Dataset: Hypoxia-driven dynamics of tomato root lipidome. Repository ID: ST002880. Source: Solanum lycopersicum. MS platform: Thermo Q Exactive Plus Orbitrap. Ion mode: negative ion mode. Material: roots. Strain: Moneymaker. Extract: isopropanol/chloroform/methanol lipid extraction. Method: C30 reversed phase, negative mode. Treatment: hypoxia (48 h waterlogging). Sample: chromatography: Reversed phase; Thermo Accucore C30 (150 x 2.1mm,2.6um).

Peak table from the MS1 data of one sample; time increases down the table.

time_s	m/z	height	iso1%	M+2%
134	115.960	8.0e4	-	-
134	144.980	7.6e4	-	-
136	115.878	8.4e4	-	-
137	279.072	5.4e5	12	-
137	251.041	1.9e5	-	-
137	163.024	1.2e5	-	-
138	115.915	8.5e4	-	-
138	173.117	6.3e4	-	-
138	119.931	5.9e4	-	-
138	128.034	7.8e4	-	-
139	384.190	8.6e4	-	-
142	100.924	4.0e5	-	-
142	130.928	2.2e5	-	-
142	144.916	1.0e5	-	-
143	144.978	9.3e4	-	-
143	115.959	9.7e4	-	-
144	146.922	1.8e5	19	-
144	115.916	8.9e4	-	-
146	133.922	5.1e5	-	-
146	319.231	1.1e5	21	-
146	115.915	8.4e4	-	-
150	144.865	9.5e4	-	-
151	130.928	2.7e5	-	-
151	339.200	2.7e5	26	-
151	483.273	7.1e4	-	-
152	117.924	1.3e5	-	-
152	337.205	7.5e4	-	-
153	113.023	7.6e4	-	-
155	666.060	6.7e4	58	-
156	134.894	2.8e5	-	-
156	344.093	2.0e5	21	-
156	146.930	1.2e5	10	-
157	115.879	1.0e5	-	-
157	116.924	6.2e4	-	-
158	133.922	5.3e5	-	-
158	130.928	2.4e5	-	-
158	115.915	9.1e4	-	-
158	299.095	8.4e4	-	-
158	101.940	3.2e5	-	-
158	258.908	6.2e4	-	-
159	241.913	1.1e5	-	-
162	566.346	1.4e5	-	-
162	193.931	6.2e4	-	-
163	144.979	9.5e4	-	-
163	174.925	8.5e4	21	-
163	115.915	8.5e4	-	-
163	113.023	7.8e4	-	-
163	115.924	7.3e4	-	-
165	130.928	2.3e5	-	-
166	115.960	9.2e4	-	-
168	115.915	8.8e4	-	-
169	117.924	1.3e5	-	-
169	131.914	4.1e5	-	-
169	478.294	7.2e4	-	-
170	100.924	4.2e5	-	-
171	113.024	5.9e4	-	-
172	133.922	5.4e5	-	-
172	114.933	3.4e5	-	-
172	115.879	9.1e4	-	-
172	130.928	2.3e5	-	-
173	134.894	2.7e5	-	-
173	115.924	1.0e5	-	-
173	115.916	7.1e4	-	-
173	112.988	6.4e4	-	-
175	572.384	1.0e5	-	-
175	287.903	8.9e4	-	-
178	301.904	9.7e4	-	-
178	444.124	6.2e4	-	-
181	100.924	4.2e5	-	-
181	115.915	8.0e4	-	-
181	193.931	6.3e4	-	-
182	117.935	5.5e5	-	-
182	133.922	5.3e5	-	-
182	201.858	1.2e5	-	-
182	163.921	6.5e4	-	-
183	101.940	2.7e5	-	-
183	117.924	1.2e5	-	-
183	484.331	2.0e5	-	-
183	144.978	8.4e4	-	-
183	113.023	7.5e4	-	-
184	115.959	8.9e4	16	-
186	257.908	4.3e5	-	-
186	295.228	7.9e4	-	-
186	131.914	3.5e5	-	-
187	101.932	3.2e5	-	-
187	144.916	1.0e5	-	-
187	115.915	8.8e4	-	-
188	244.848	9.4e4	-	-
189	115.960	6.4e4	-	-
191	133.922	4.6e5	-	-
191	131.914	3.4e5	-	-
191	554.346	4.4e5	33	-
191	266.184	1.9e5	9	-
191	219.277	7.4e4	-	-
192	221.182	2.4e5	-	-
192	146.922	1.9e5	-	-
192	219.186	1.0e5	-	-
192	151.988	7.4e4	-	-
193	557.358	6.6e4	-	-
193	341.857	1.8e5	-	-
193	148.918	1.4e5	-	-
193	340.859	8.1e4	-	-
193	194.035	5.9e4	-	-
194	466.294	2.7e5	-	-
194	342.855	2.0e5	-	-
194	261.914	8.0e4	-	-
194	343.852	7.6e4	-	-
194	718.430	8.8e4	59	15
194	193.931	6.0e4	-	-
195	115.915	6.0e4	-	-
197	145.086	8.4e4	-	-
197	128.034	7.0e4	-	-
197	187.097	3.0e5	12	-
197	131.034	1.7e5	-	-
198	251.041	2.2e5	-	-
198	173.081	1.6e5	-	-
198	293.176	1.4e5	-	-
198	163.024	1.4e5	-	-
198	221.081	8.8e4	-	-
198	173.117	5.9e4	-	-
200	100.924	3.6e5	-	-
200	159.065	8.8e4	-	-
200	115.916	7.1e4	-	-
200	136.890	2.6e5	-	-
200	219.014	2.3e5	-	-
200	197.807	1.4e5	-	-
200	135.894	1.1e5	-	-
200	195.810	1.1e5	-	-
200	129.018	8.9e4	-	-
200	115.923	8.1e4	-	-
200	205.839	7.5e4	-	-
200	199.804	6.7e4	-	-
200	112.988	6.4e4	-	-
201	179.891	2.2e5	-	-
201	293.870	1.7e5	23	37
201	181.888	7.6e4	-	-
202	163.896	1.3e5	-	-
202	144.916	9.4e4	-	-
202	117.918	3.6e5	-	-
202	100.924	3.6e5	-	-
202	467.297	6.7e4	-	-
203	148.938	8.8e4	-	-
206	133.922	4.7e5	-	-
206	100.924	3.9e5	-	-
208	146.922	1.7e5	-	-
208	144.917	1.0e5	-	-
208	144.978	8.6e4	-	-
208	115.959	8.5e4	-	-
208	113.023	7.8e4	-	-
208	101.932	2.9e5	-	-
208	289.846	6.3e4	-	-
209	133.922	4.3e5	-	-
210	151.988	6.6e4	-	-
211	133.922	5.0e5	-	-
211	131.914	4.2e5	-	-
211	121.028	3.0e5	-	-
211	115.915	9.5e4	-	-
211	193.931	6.6e4	-	-
212	101.932	3.4e5	-	-
214	130.928	2.2e5	-	-
214	100.924	3.9e5	-	-
214	115.878	8.9e4	-	-
214	144.865	8.8e4	-	-
217	133.922	4.5e5	-	-
217	100.924	3.6e5	-	-
217	114.933	2.9e5	-	-
217	115.923	8.5e4	-	-
220	114.933	3.0e5	-	-
220	133.922	4.6e5	-	-
220	100.924	4.0e5	-	-
220	144.916	9.3e4	-	-
221	117.918	3.8e5	-	-
221	115.915	8.0e4	-	-
223	133.922	4.6e5	-	-
224	130.928	2.1e5	-	-
224	121.028	2.5e5	-	-
224	115.916	7.3e4	-	-
225	118.923	5.6e5	-	-
225	133.922	4.6e5	-	-
225	193.931	6.5e4	-	-
226	146.922	1.7e5	-	-
226	128.927	6.0e4	-	-
227	115.880	8.6e4	-	-
229	422.140	1.4e5	31	-
229	194.929	1.0e5	-	-
229	144.979	8.7e4	15	-
230	118.923	5.6e5	-	-
230	156.980	2.0e5	-	-
230	115.960	8.4e4	16	-
231	117.918	3.8e5	-	-
231	100.924	3.5e5	-	-
231	131.914	3.4e5	-	-
231	117.924	1.0e5	-	-
231	113.023	9.0e4	-	-
231	115.924	8.3e4	-	-
231	115.915	7.2e4	-	-
233	271.228	1.8e5	18	-
234	117.924	1.0e5	-	-
235	100.924	3.4e5	-	-
235	130.928	2.2e5	-	-
236	144.916	9.4e4	-	-
237	146.922	1.4e5	-	-
237	115.879	8.0e4	-	-
237	144.865	7.7e4	-	-
239	115.915	8.0e4	-	-
239	115.924	7.7e4	-	-
240	144.917	7.5e4	-	-
242	737.397	1.3e5	41	-
243	133.922	4.3e5	-	-
243	130.928	1.9e5	-	-
244	131.914	3.1e5	-	-
244	117.918	3.5e5	-	-
245	372.125	2.2e5	22	-
245	115.915	8.5e4	-	-
245	144.916	8.5e4	-	-
245	115.915	7.3e4	-	-
246	130.928	2.3e5	-	-
246	115.959	8.6e4	-	-
246	144.978	8.4e4	-	-
246	113.023	7.5e4	-	-
247	327.127	1.0e5	-	-
250	117.924	9.9e4	-	-
250	100.924	3.4e5	-	-
251	117.918	3.4e5	-	-
251	101.940	2.0e5	-	-
251	148.918	1.3e5	-	-
251	115.915	7.9e4	-	-
251	193.931	6.8e4	-	-
252	148.938	6.2e4	-	-
253	100.924	3.5e5	-	-
254	101.940	1.9e5	-	-
256	133.922	4.7e5	-	-
256	100.924	3.5e5	-	-
257	117.918	3.9e5	-	-
257	146.922	1.8e5	-	-
257	115.915	8.0e4	-	-
257	144.979	7.6e4	-	-
258	133.922	5.1e5	-	-
258	118.931	6.1e4	-	-
259	115.915	8.4e4	-	-
259	144.867	8.0e4	-	-
259	115.879	7.5e4	-	-
260	114.933	3.2e5	-	-
260	568.362	8.7e4	-	-
262	115.878	7.4e4	-	-
262	144.865	6.6e4	-	-
263	133.922	4.6e5	-	-
263	100.924	3.5e5	-	-
263	144.928	8.7e4	-	-
263	115.916	8.1e4	-	-
263	163.896	7.9e4	-	-
263	335.912	7.1e4	-	-
264	117.918	3.7e5	-	-
264	371.886	8.6e4	-	-
265	144.917	8.3e4	-	-
265	144.978	8.3e4	-	-
265	148.938	7.8e4	-	-
265	193.931	7.3e4	-	-
266	101.940	2.3e5	-	-
266	117.918	3.2e5	-	-
266	146.922	1.4e5	-	-
266	148.938	6.6e4	-	-
268	480.310	8.0e4	-	-
268	115.960	6.8e4	-	-
268	144.980	6.6e4	-	-
269	133.922	4.3e5	-	-
269	115.880	8.0e4	-	-
271	144.917	8.4e4	-	-
271	115.960	8.1e4	-	-
273	117.918	3.6e5	-	-
274	101.940	2.2e5	-	-
275	133.922	5.5e5	-	-
275	100.924	4.1e5	-	-
275	114.933	3.5e5	-	-
277	131.914	3.7e5	-	-
277	133.922	4.9e5	-	-
277	118.926	1.9e5	-	-
277	144.916	1.0e5	-	-
277	115.915	9.1e4	-	-
277	112.980	7.5e4	-	-
277	112.945	7.0e4	-	-
278	115.916	6.8e4	-	-
280	112.946	6.8e4	-	-
280	115.916	6.9e4	-	-
280	117.918	4.1e5	-	-
280	112.988	8.4e4	-	-
281	133.922	5.1e5	-	-
282	115.915	7.5e4	-	-
284	779.407	1.1e5	44	-
285	115.915	8.2e4	-	-
286	130.928	2.4e5	-	-
286	117.924	1.3e5	-	-
286	115.960	8.3e4	-	-
286	144.980	7.2e4	-	-
287	101.932	3.8e5	-	-
287	144.916	9.2e4	-	-
287	117.918	4.4e5	-	-
287	144.928	8.4e4	-	-
287	144.867	6.1e4	-	-
288	115.959	9.7e4	15	-
288	144.978	8.7e4	-	-
288	112.980	8.7e4	-	-
289	144.865	7.5e4	14	-
290	158.909	6.4e4	-	-
290	193.931	6.2e4	-	-
290	115.915	8.7e4	-	-
291	112.988	9.9e4	-	-
291	146.938	6.7e4	-	-
291	114.933	3.4e5	-	-
291	151.988	6.3e4	-	-
291	341.142	6.0e4	-	-
292	226.978	4.7e5	5	-
292	113.023	1.3e5	-	-
292	112.981	8.1e4	-	-
292	115.915	8.9e4	-	-
292	349.242	8.6e4	23	-
293	428.187	7.5e4	-	-
293	144.980	6.4e4	-	-
294	114.988	7.9e4	-	-
295	133.922	5.0e5	-	-
295	148.938	6.4e4	-	-
295	379.158	2.2e5	23	-
295	265.144	8.0e4	-	-
297	425.158	1.6e5	-	-
297	115.916	6.6e4	-	-
297	112.945	9.8e4	-	-
298	146.922	1.4e5	-	-
298	102.930	1.1e5	-	-
298	112.988	9.4e4	-	-
298	144.927	8.2e4	-	-
298	424.156	5.5e5	-	-
298	114.933	2.9e5	-	-
298	538.133	6.7e4	-	-
301	133.922	5.4e5	-	-
301	144.917	8.6e4	-	-
303	101.940	1.9e5	-	-
305	112.981	6.0e4	-	-
306	386.140	1.2e5	-	-
308	100.924	3.5e5	-	-
308	117.924	1.3e5	-	-
308	144.865	7.3e4	16	-
309	115.878	8.5e4	-	-
310	114.933	3.5e5	-	-
310	113.023	1.1e5	-	-
310	115.959	9.0e4	-	-
310	128.927	6.6e4	-	-
311	133.922	5.3e5	-	-
311	117.918	4.2e5	-	-
311	101.932	3.7e5	-	-
311	265.144	1.1e5	14	-
311	176.912	1.2e5	-	-
312	130.928	2.1e5	-	-
312	115.915	8.3e4	-	-
312	112.980	6.6e4	-	-
313	133.922	4.5e5	-	-
313	100.924	3.5e5	-	-
313	144.917	9.8e4	-	-
316	257.908	3.3e5	-	-
317	279.072	2.8e5	-	-
317	121.028	2.5e5	-	-
317	213.918	1.0e5	-	-
317	293.870	9.7e4	27	49
317	148.938	7.4e4	-	-
317	221.081	6.7e4	-	-
317	251.041	6.5e4	-	-
317	137.023	6.1e4	-	-
318	130.928	2.0e5	-	-
318	179.891	1.3e5	-	-
318	144.979	7.7e4	-	-
318	163.896	7.3e4	-	-
318	244.848	8.3e4	-	-
318	115.915	8.1e4	-	-
319	121.028	2.0e5	-	-
321	144.917	7.9e4	-	-
322	118.923	5.3e5	-	-
324	100.924	2.9e5	-	-
324	197.856	6.2e4	-	-
325	115.915	6.9e4	-	-
327	121.028	2.9e5	-	-
328	100.924	3.0e5	-	-
330	100.924	3.1e5	-	-
330	113.023	8.0e4	-	-
331	144.866	7.1e4	-	-
332	115.879	7.9e4	-	-
333	100.924	3.1e5	-	-
333	130.928	1.9e5	-	-
333	115.915	7.8e4	-	-
333	335.912	7.5e4	-	-
334	133.922	4.2e5	-	-
334	417.876	1.8e5	-	-
335	117.924	1.1e5	-	-
335	115.916	6.8e4	-	-
335	144.917	7.7e4	-	-
336	147.920	1.2e5	-	-
337	117.918	3.5e5	-	-
337	115.879	8.0e4	-	-
337	112.945	6.2e4	-	-
338	418.876	9.1e4	-	-
339	144.978	7.3e4	-	-
339	133.922	4.8e5	-	-
